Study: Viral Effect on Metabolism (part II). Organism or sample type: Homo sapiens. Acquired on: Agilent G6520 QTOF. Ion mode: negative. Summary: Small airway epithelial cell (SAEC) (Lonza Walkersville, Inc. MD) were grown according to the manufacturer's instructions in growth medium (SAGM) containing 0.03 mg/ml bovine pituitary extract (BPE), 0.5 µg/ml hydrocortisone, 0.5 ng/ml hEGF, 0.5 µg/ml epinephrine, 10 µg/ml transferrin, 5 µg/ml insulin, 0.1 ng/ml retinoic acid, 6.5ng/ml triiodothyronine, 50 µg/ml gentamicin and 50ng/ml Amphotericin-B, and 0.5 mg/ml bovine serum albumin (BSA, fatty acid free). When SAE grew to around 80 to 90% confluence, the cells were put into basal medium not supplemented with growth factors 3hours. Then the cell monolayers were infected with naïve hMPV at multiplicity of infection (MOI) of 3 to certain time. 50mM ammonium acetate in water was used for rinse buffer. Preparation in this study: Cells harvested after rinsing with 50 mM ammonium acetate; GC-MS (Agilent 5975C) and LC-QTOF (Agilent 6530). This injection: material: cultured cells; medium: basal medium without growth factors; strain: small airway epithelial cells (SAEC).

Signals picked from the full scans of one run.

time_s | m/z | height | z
1740 | 996.009 | 1.9e4 | 1
1740 | 1176.235 | 1.6e4 | 1
1740 | 955.971 | 1.3e4 | -
1740 | 940.002 | 6.2e3 | -
1740 | 957.967 | 4.3e3 | -
1740 | 1034.989 | 4.3e3 | -
1750 | 249.026 | 7.1e3 | -
1783 | 249.023 | 6.9e3 | -
1840 | 249.027 | 7.4e3 | -
1921 | 249.025 | 8.0e3 | -
1953 | 249.029 | 7.8e3 | -
2002 | 1040.039 | 1.9e4 | 1
2002 | 983.994 | 1.3e4 | 1
2002 | 1176.236 | 1.2e4 | 1
2005 | 249.027 | 8.0e3 | -
2030 | 249.028 | 8.0e3 | 1
2052 | 249.025 | 8.1e3 | -
2060 | 249.029 | 7.8e3 | -
